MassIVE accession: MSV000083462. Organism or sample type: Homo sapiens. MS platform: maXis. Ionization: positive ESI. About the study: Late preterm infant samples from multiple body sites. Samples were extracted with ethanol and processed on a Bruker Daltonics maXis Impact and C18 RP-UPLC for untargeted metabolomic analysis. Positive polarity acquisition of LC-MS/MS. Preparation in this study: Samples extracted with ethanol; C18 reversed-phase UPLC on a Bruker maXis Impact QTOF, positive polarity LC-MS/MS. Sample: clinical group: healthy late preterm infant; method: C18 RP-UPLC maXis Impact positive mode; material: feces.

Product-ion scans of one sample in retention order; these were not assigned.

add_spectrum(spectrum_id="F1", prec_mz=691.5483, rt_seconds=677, mz_values=[255.2279,309.2695,691.5510], intensity_values=[1.3,1.4,100.0])

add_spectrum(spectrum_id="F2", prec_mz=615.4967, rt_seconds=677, mz_values=[189.0063,199.0251,219.1759,227.0578,239.0597,275.1653,281.2476,282.2502,309.2779,310.2820,335.1659,337.1662,338.1678,615.4964], intensity_values=[4.7,2.1,1.7,1.6,3.0,2.9,14.2,2.3,31.5,4.8,4.2,17.4,1.8,100.0])

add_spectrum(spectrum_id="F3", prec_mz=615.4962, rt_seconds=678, mz_values=[174.9903,189.0047,203.0188,225.0412,239.0580,279.0899,281.2483,309.2788,310.2804,313.2713,335.1623,337.1692,613.4846,615.4985], intensity_values=[2.9,3.6,1.9,4.2,3.4,2.2,8.2,25.4,8.5,3.5,5.7,19.9,2.4,100.0])

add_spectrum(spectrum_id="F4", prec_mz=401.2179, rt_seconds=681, mz_values=[147.1160,191.1436,208.0360,248.0735,264.1025,266.0963,271.1096,344.6631,352.6787,353.1783,353.6792,354.1820,354.6743,399.3113], intensity_values=[27.0,10.2,8.4,19.7,24.8,13.2,16.5,16.8,100.0,47.9,46.4,16.6,9.0,33.7])

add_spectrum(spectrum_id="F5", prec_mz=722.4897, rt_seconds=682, mz_values=[439.2025,495.2654,496.2689,551.3286,552.3325,553.3318,607.3918,608.3947,609.3961,663.4545,664.4554,665.4610,685.4339,686.4389], intensity_values=[13.2,62.9,26.4,94.9,27.2,8.5,100.0,40.1,9.9,72.2,32.8,7.9,27.2,5.8])

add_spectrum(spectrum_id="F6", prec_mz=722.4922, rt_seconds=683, mz_values=[439.2018,495.2654,496.2716,497.2712,551.3281,552.3313,553.3356,607.3919,608.3955,609.3964,663.4551,664.4564,685.4359,686.4398], intensity_values=[10.1,70.8,22.4,4.8,100.0,36.3,6.8,99.6,39.7,8.1,69.9,29.7,37.3,10.7])

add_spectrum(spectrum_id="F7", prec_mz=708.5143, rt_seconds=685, mz_values=[365.1354,366.1383,495.2664,496.2703,551.3291,552.3338,607.3929,608.3948,609.4070,663.4561,664.4560,665.4576,705.5703,706.5673], intensity_values=[100.0,33.4,34.4,17.3,51.7,15.6,62.9,19.6,7.8,59.6,20.9,5.5,32.0,13.0])

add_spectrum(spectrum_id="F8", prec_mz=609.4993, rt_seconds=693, mz_values=[81.0697,95.0833,161.1360,189.0041,203.0193,283.2672,285.2415,307.2616,313.2793,335.1716,337.2722,339.2888,606.5129,609.5076], intensity_values=[4.9,10.2,3.8,4.0,4.8,4.5,5.8,23.9,7.8,4.1,4.2,7.8,5.4,100.0])

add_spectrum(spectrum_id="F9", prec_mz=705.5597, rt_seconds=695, mz_values=[365.1346,366.1374,705.5645], intensity_values=[36.5,6.0,100.0])

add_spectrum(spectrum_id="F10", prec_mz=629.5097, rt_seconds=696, mz_values=[95.0845,123.1180,281.2473,282.2444,295.2624,309.2762,311.2557,313.2699,339.2838,629.5122], intensity_values=[3.3,2.5,8.4,2.3,2.4,5.0,3.1,2.5,4.4,100.0])

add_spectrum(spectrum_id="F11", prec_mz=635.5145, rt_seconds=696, mz_values=[81.0686,109.1004,189.0063,199.0226,203.0233,313.2712,335.1652,337.1671,337.2794,339.1845,339.2860,601.5190,635.5186], intensity_values=[4.1,4.2,4.3,5.5,6.3,13.3,5.7,4.5,10.1,6.0,8.1,8.1,100.0])

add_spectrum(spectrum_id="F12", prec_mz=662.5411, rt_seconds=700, mz_values=[661.5388,662.5408], intensity_values=[100.0,46.5])

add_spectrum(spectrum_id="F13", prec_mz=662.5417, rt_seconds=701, mz_values=[661.3734,661.4437,661.5374,662.3673,662.4451,662.5425], intensity_values=[1.1,2.3,100.0,1.5,1.2,40.7])

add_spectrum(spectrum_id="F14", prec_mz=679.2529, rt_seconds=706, mz_values=[283.2675,284.2609,337.1051,338.1060,365.1357,366.1397,467.8089,677.4614], intensity_values=[14.3,3.4,42.0,12.4,100.0,26.5,2.8,2.2])

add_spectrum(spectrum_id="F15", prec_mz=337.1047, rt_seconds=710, mz_values=[142.9965,170.9978,174.9879,189.0046,335.1824,337.1046], intensity_values=[7.0,3.6,3.4,3.7,17.6,100.0])

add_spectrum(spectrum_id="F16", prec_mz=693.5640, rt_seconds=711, mz_values=[310.2788,311.2911,693.5655], intensity_values=[1.3,1.2,100.0])

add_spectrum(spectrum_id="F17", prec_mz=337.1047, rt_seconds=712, mz_values=[189.0060,335.1814,337.1057], intensity_values=[5.4,12.5,100.0])

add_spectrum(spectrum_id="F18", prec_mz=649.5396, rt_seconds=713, mz_values=[264.2640,309.2777,310.2795,337.1058,338.1086,339.1064,649.5390], intensity_values=[0.9,1.3,1.2,21.1,3.6,0.7,100.0])

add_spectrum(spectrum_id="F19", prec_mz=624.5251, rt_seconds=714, mz_values=[185.0125,189.0052,203.0206,309.2788,337.1665,339.1788,341.1784,357.1913,455.9859,477.9883,540.0054,558.0175,622.0279,624.5266], intensity_values=[3.3,5.9,4.3,9.5,4.3,7.8,5.1,4.0,3.4,4.9,13.2,3.7,100.0,70.3])

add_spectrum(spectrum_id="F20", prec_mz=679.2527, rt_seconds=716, mz_values=[115.9653,283.2622,284.2654,337.1036,338.1060,365.1355,366.1389,367.1459,677.4656], intensity_values=[1.7,12.6,3.5,49.8,11.7,100.0,18.7,3.5,2.0])

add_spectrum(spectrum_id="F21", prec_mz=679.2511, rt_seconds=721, mz_values=[264.2663,283.2628,284.2681,337.1043,338.1081,339.1129,365.1355,366.1387,367.1401,675.5548,676.4252,676.5581,677.5004,677.5598], intensity_values=[1.4,6.2,2.1,47.1,7.1,1.5,100.0,20.6,2.5,36.9,2.5,65.7,1.5,20.1])

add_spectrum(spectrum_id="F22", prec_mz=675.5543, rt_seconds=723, mz_values=[264.2672,283.2633,284.2685,307.2600,308.2618,337.1056,338.1062,365.0597,365.1350,366.1404,675.5533], intensity_values=[1.0,3.8,0.6,0.9,0.8,9.4,1.0,0.7,19.4,2.5,100.0])

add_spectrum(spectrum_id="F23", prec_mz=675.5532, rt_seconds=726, mz_values=[264.2695,283.2626,284.2638,308.2638,309.2729,337.1030,338.1062,365.1357,366.1387,675.5535], intensity_values=[1.9,6.9,1.3,0.8,1.3,15.9,1.1,34.1,5.0,100.0])

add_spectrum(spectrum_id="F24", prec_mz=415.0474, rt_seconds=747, mz_values=[105.0332,149.0594,150.0626,150.9844,168.9947,177.0014,195.0111,212.9840,220.9891,230.9939,239.0009,265.0191,283.0273,284.0269], intensity_values=[31.8,100.0,9.4,12.0,11.0,4.6,8.4,10.8,4.2,7.5,16.0,6.2,19.6,4.7])

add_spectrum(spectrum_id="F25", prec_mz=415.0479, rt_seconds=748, mz_values=[105.0328,106.0387,149.0591,150.0632,150.9837,168.9960,195.0110,212.9845,220.9875,230.9947,238.9989,239.9998,265.0156,283.0264], intensity_values=[31.7,3.5,100.0,8.3,13.2,5.1,8.8,11.0,5.8,6.1,21.0,3.9,6.4,27.1])
